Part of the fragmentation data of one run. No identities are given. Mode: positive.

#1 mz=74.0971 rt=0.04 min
big peaks [30-100%]: 74.097
mid-size peaks [10-30%]: 56.050
small peaks [0-10%]: 57.034, 58.030, 57.046

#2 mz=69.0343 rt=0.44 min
big peaks [30-100%]: 69.034
mid-size peaks [10-30%]: 53.003
small peaks [0-10%]: 54.006, 53.039

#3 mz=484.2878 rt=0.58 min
big peaks [30-100%]: 446.843, 428.832, 250.939, 274.906, 456.827, 400.837, 418.847, 84.960, 438.816, 292.917, 388.891, 370.877, 232.929, 386.854
mid-size peaks [10-30%]: 332.897, 348.875, 320.880, 330.864

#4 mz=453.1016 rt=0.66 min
big peaks [30-100%]: 112.896
small peaks [0-10%]: 381.080, 371.026, 208.973, 70.066

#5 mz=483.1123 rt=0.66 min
big peaks [30-100%]: 483.113
mid-size peaks [10-30%]: 140.069
small peaks [0-10%]: 141.072, 202.039, 304.071, 160.028, 178.039, 237.030, 200.024, 364.094, 279.040, 74.097, 376.357, 219.018, 322.082, 261.032, 116.987, 256.050

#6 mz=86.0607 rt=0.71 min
big peaks [30-100%]: 69.034, 86.061
small peaks [0-10%]: 70.038, 53.003, 68.050, 58.066, 71.074

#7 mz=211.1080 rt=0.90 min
big peaks [30-100%]: 108.045, 136.040, 211.107, 194.081, 176.071, 87.045, 110.061
mid-size peaks [10-30%]: 111.092, 193.098, 166.086, 152.071, 126.055, 169.097, 148.076, 81.034, 80.050, 165.066, 127.087

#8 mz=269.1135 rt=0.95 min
big peaks [30-100%]: 191.082, 269.111, 251.103, 233.093, 138.055, 162.079, 221.092
mid-size peaks [10-30%]: 126.056, 84.082, 215.082, 108.045, 192.085, 234.097, 203.082, 175.087, 124.040, 252.107, 161.071

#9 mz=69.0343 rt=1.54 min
big peaks [30-100%]: 69.034
mid-size peaks [10-30%]: 53.003
small peaks [0-10%]: 54.007

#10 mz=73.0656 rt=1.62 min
big peaks [30-100%]: 56.050, 55.055, 73.066
mid-size peaks [10-30%]: 57.034
small peaks [0-10%]: 53.003, 53.039, 55.019, 58.042

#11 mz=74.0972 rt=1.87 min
big peaks [30-100%]: 74.097, 56.050
mid-size peaks [10-30%]: 57.034
small peaks [0-10%]: 58.066, 57.054, 58.030

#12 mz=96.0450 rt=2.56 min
big peaks [30-100%]: 96.045
mid-size peaks [10-30%]: 69.034
small peaks [0-10%]: 68.050, 53.003, 71.014

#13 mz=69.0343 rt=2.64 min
big peaks [30-100%]: 69.034
mid-size peaks [10-30%]: 53.003
small peaks [0-10%]: 54.007, 53.999

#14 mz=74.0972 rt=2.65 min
big peaks [30-100%]: 74.097, 56.050
small peaks [0-10%]: 57.034, 58.066, 58.030, 57.054, 57.071

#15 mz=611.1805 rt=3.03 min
big peaks [30-100%]: 611.181
mid-size peaks [10-30%]: 431.115, 407.118
small peaks [0-10%]: 110.072, 432.119, 347.094, 227.054, 551.158, 581.768, 408.127, 473.344, 263.964, 191.832, 197.081, 191.121, 157.183, 165.025, 195.088

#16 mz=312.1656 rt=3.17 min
big peaks [30-100%]: 180.089
mid-size peaks [10-30%]: 181.093
small peaks [0-10%]: 133.086, 59.050, 110.036, 70.066, 75.045, 85.029, 107.050, 151.038

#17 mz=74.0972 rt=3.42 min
big peaks [30-100%]: 74.097
mid-size peaks [10-30%]: 56.050
small peaks [0-10%]: 57.034, 58.030, 58.066, 57.054

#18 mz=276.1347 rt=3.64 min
big peaks [30-100%]: 70.066, 258.125, 276.133, 154.087
mid-size peaks [10-30%]: 118.050, 123.045, 136.076, 152.082, 72.045, 107.050, 259.123, 84.082, 86.097
small peaks [0-10%]: 161.072, 137.060, 259.147, 231.112, 231.135

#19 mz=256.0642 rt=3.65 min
big peaks [30-100%]: 178.033, 142.050, 117.996, 256.063, 210.059, 123.044, 138.068, 194.046
mid-size peaks [10-30%]: 183.048, 84.081, 150.037, 169.032, 71.991, 124.076, 152.034, 240.051, 107.050, 179.037

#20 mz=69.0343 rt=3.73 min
big peaks [30-100%]: 69.034
mid-size peaks [10-30%]: 53.003
small peaks [0-10%]: 54.007, 53.999

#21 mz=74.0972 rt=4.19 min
big peaks [30-100%]: 74.097
mid-size peaks [10-30%]: 56.050
small peaks [0-10%]: 57.034, 58.030, 58.066, 57.054

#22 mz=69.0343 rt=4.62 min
big peaks [30-100%]: 69.034
mid-size peaks [10-30%]: 53.003
small peaks [0-10%]: 54.006

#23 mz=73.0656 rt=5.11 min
big peaks [30-100%]: 73.066, 56.050
mid-size peaks [10-30%]: 55.055, 57.034
small peaks [0-10%]: 53.003, 55.019

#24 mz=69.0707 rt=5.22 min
big peaks [30-100%]: 53.003
mid-size peaks [10-30%]: 69.071
small peaks [0-10%]: 54.006, 53.998, 67.055

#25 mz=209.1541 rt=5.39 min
big peaks [30-100%]: 83.050, 167.144, 209.153, 121.102, 151.112, 107.086, 83.086, 95.050, 109.065, 81.071, 165.055, 55.055, 109.102, 107.050, 93.071
mid-size peaks [10-30%]: 192.101, 136.076, 164.071

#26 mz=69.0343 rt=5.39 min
big peaks [30-100%]: 69.034
mid-size peaks [10-30%]: 53.003
small peaks [0-10%]: 53.999

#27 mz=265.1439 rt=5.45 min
big peaks [30-100%]: 175.076, 135.081, 119.086, 105.071, 159.081, 121.065, 247.132, 123.045, 203.107, 137.060, 187.112, 161.097, 147.081, 93.071, 175.112, 69.034, 95.050, 201.128

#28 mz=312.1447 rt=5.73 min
big peaks [30-100%]: 312.143, 84.082, 107.050, 151.040, 152.071, 85.029
mid-size peaks [10-30%]: 127.040, 81.034, 108.053, 109.029, 97.029, 70.066, 96.081, 151.076, 69.034, 192.102, 215.139, 109.065

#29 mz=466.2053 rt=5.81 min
big peaks [30-100%]: 216.114, 363.167, 234.124, 381.178
mid-size peaks [10-30%]: 466.206, 364.170, 217.117
small peaks [0-10%]: 86.036, 382.180, 235.128, 319.181, 260.104, 83.061, 115.087, 120.045, 141.066, 317.161, 60.056

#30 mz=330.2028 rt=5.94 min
big peaks [30-100%]: 70.066, 330.202, 229.155
mid-size peaks [10-30%]: 98.985, 173.045, 74.061, 199.108, 171.113
small peaks [0-10%]: 84.082, 151.039, 86.097, 230.159, 69.034, 127.040, 71.069, 176.990, 153.103, 130.087

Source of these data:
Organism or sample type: Cyrtopodium glutiniferum
Instrument: Q Exactive Plus
Preparation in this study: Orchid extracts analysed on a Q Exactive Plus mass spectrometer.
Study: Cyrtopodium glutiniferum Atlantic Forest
